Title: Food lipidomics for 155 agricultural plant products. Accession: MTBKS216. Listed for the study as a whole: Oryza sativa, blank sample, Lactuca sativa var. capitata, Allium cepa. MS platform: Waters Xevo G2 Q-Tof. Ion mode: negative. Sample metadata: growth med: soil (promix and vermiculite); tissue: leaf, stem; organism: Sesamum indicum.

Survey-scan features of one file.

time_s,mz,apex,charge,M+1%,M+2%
87,210.947,1.3e2,-,-,-
88,482.245,1.6e2,-,-,-
88,101.931,1.4e2,-,-,-
88,255.826,2.9e2,-,-,-
88,160.846,2.1e2,-,-,-
88,116.930,1.4e2,-,-,-
89,481.256,5.1e2,-,-,-
89,221.845,4.5e2,-,-,-
90,197.808,5.2e2,-,-,-
90,187.864,1.5e2,-,-,-
90,549.288,3.0e2,-,-,-
90,221.843,6.1e2,-,-,-
90,146.883,3.0e2,-,-,-
90,160.840,2.5e2,-,-,-
90,322.713,2.9e2,-,-,-
90,134.897,2.0e2,-,-,-
91,180.840,6.8e2,-,-,-
91,469.338,4.0e2,-,-,-
91,142.885,2.7e2,-,-,-
91,118.925,2.2e2,-,-,-
91,514.311,1.4e2,-,-,-
91,107.022,1.2e2,-,-,-
91,470.330,5.8e2,-,-,-
91,305.120,1.9e2,-,-,-
91,162.844,1.7e2,-,-,-
92,472.352,5.0e2,-,-,-
92,144.923,3.1e2,-,-,-
92,123.058,1.2e2,-,-,-
92,169.878,1.2e2,-,-,-
92,320.715,4.2e2,-,-,-
92,322.718,2.8e2,-,-,-
93,150.067,2.0e2,-,-,-
93,144.881,1.9e2,-,-,-
93,106.042,1.5e2,-,-,-
93,134.892,2.3e2,-,-,-
93,189.856,1.2e2,-,-,-
93,137.013,2.0e2,-,-,-
93,324.720,1.7e2,-,-,-
93,141.870,1.6e2,-,-,-
94,195.811,6.4e2,-,-,-
94,197.812,6.2e2,-,-,-
94,632.190,1.2e2,-,-,-
94,116.926,1.2e2,-,-,-
94,142.880,2.2e2,-,-,-
94,130.039,1.8e2,-,-,-
95,107.023,1.7e2,-,-,-
95,158.975,4.4e2,-,-,-
95,664.308,2.5e2,-,-,-
95,134.036,1.5e2,-,-,-
95,321.115,2.1e2,-,-,-
95,160.843,2.0e2,-,-,-
95,101.939,1.8e2,-,-,-
95,210.950,1.7e2,-,-,-
96,576.308,2.3e2,-,-,-
96,221.845,6.9e2,-,-,-
96,648.109,1.7e2,-,-,-
96,223.840,2.5e2,-,-,-
97,472.340,5.4e2,-,-,-
97,144.883,2.2e2,-,-,-
97,199.937,1.1e2,-,-,-
97,221.841,6.5e2,-,-,-
97,564.339,2.1e2,-,-,-
97,483.272,4.9e2,-,-,-
97,122.037,2.0e2,-,-,-
97,324.707,1.6e2,-,-,-
97,134.894,2.3e2,-,-,-
97,130.044,1.8e2,-,-,-
98,650.099,1.4e2,-,-,-
98,666.063,1.4e2,-,-,-
98,180.842,6.6e2,-,-,-
98,199.806,3.2e2,-,-,-
98,111.008,3.0e2,-,-,-
98,255.826,2.7e2,-,-,-
98,144.879,1.6e2,-,-,-
98,136.053,1.2e2,-,-,-
99,322.715,5.4e2,-,-,-
99,257.823,3.8e2,-,-,-
99,191.015,6.4e2,-,-,-
99,121.040,2.4e2,-,-,-
99,255.823,2.4e2,-,-,-
99,694.197,2.2e2,-,-,-
100,324.710,1.8e2,-,-,-
101,634.191,6.8e2,1,46,-
101,109.040,4.1e2,-,-,-
101,133.012,2.1e2,-,-,-
102,162.840,4.4e2,-,-,-
102,101.933,1.7e2,-,-,-
102,600.287,1.4e2,-,-,-
102,158.974,6.8e2,-,-,-
102,483.273,2.5e2,-,-,-
102,659.280,1.9e2,-,-,-
103,111.009,3.9e2,-,-,-
103,564.331,2.2e2,-,-,-
103,696.205,1.4e2,-,-,-
103,144.925,1.2e2,-,-,-
103,477.109,1.1e2,-,-,-
103,716.294,6.0e2,-,-,-
103,567.338,5.1e2,-,-,-
103,634.181,4.4e2,-,-,-
103,692.205,2.6e2,-,-,-
103,504.306,1.5e2,-,-,-
103,123.059,1.2e2,-,-,-
104,1033.608,3.9e2,-,-,-
104,618.280,3.6e2,-,-,-
104,1086.640,2.3e2,-,-,-
104,653.247,1.3e2,-,-,-
105,717.293,4.1e2,-,-,-
105,476.275,3.7e2,-,-,-
105,1470.974,3.5e2,-,-,-
105,1036.601,2.4e2,-,-,-
105,601.293,2.0e2,-,-,-
105,1473.967,1.2e2,-,-,-
105,591.290,3.5e2,-,-,-
105,1044.644,2.9e2,-,-,-
105,322.714,2.6e2,-,-,-
105,630.369,1.9e2,-,-,-
105,109.042,1.8e2,-,-,-
105,1062.607,1.4e2,1,75,-
106,590.236,1.5e2,-,-,-
106,320.716,2.8e2,-,-,-
106,1034.594,2.6e2,-,-,-
106,529.305,2.4e2,-,-,-
107,471.462,3.9e2,-,-,-
108,716.426,2.5e2,-,-,-
109,598.308,1.8e2,-,-,-
110,160.845,1.3e2,-,-,-
110,281.909,1.5e2,-,-,-
110,200.856,1.2e2,-,-,-
111,299.864,2.0e2,-,-,-
111,199.806,3.2e2,-,-,-
111,660.423,2.1e2,-,-,-
111,133.014,2.0e2,-,-,-
111,144.883,3.2e2,-,-,-
112,255.824,2.6e2,-,-,-
112,257.820,2.4e2,-,-,-
112,144.920,3.0e2,-,-,-
112,261.889,2.9e2,-,-,-
112,121.042,1.8e2,-,-,-
112,541.337,1.2e2,-,-,-
113,158.973,6.9e2,-,-,-
113,784.414,2.0e2,-,-,-
113,148.054,2.1e2,-,-,-
113,219.848,6.9e2,-,-,-
113,195.814,5.0e2,-,-,-
113,660.440,2.3e2,-,-,-
113,263.774,1.3e2,-,-,-
114,320.717,3.8e2,-,-,-
114,767.417,2.6e2,-,-,-
114,324.717,3.6e2,-,-,-
114,144.879,2.3e2,-,-,-
114,182.838,1.3e2,-,-,-
115,299.869,3.0e2,-,-,-
115,101.934,2.0e2,-,-,-
115,967.571,2.5e2,-,-,-
115,137.010,2.3e2,-,-,-
115,134.037,1.8e2,-,-,-
115,261.895,6.5e2,-,-,-
115,158.976,6.0e2,-,-,-
115,322.712,3.4e2,-,-,-
115,453.284,3.0e2,-,-,-
115,472.358,1.4e2,-,-,-
116,107.028,2.4e2,-,-,-
116,683.398,3.5e2,-,-,-
116,111.011,2.7e2,-,-,-
116,223.832,1.7e2,-,-,-
116,159.975,1.3e2,-,-,-
117,770.463,5.1e2,-,-,-
117,162.840,2.4e2,-,-,-
117,471.345,3.4e2,-,-,-
117,322.716,5.0e2,-,-,-
117,477.104,3.4e2,-,-,-
117,770.444,2.3e2,-,-,-
117,109.041,6.3e2,-,-,-
117,191.019,4.7e2,-,-,-
117,658.409,3.2e2,-,-,-
117,263.888,2.5e2,-,-,-
117,633.383,2.5e2,-,-,-
118,320.718,2.9e2,-,-,-
118,199.807,4.5e2,-,-,-
118,159.981,2.0e2,-,-,-
118,324.711,2.1e2,-,-,-
118,476.109,1.6e2,-,-,-
118,471.356,3.7e2,-,-,-
118,721.417,2.7e2,-,-,-
118,160.842,2.4e2,-,-,-
119,137.012,1.9e2,-,-,-
119,784.417,1.8e2,-,-,-
119,530.241,3.0e2,-,-,-
119,469.342,2.3e2,-,-,-
119,144.882,2.4e2,-,-,-
119,200.857,4.0e2,-,-,-
119,259.822,3.3e2,-,-,-
120,746.467,5.6e2,-,-,-
120,320.715,3.6e2,-,-,-
120,199.805,2.1e2,-,-,-
120,782.461,4.3e2,-,-,-
120,101.933,2.5e2,-,-,-
120,632.390,2.4e2,-,-,-
120,747.454,1.9e2,-,-,-
120,295.045,1.2e2,-,-,-
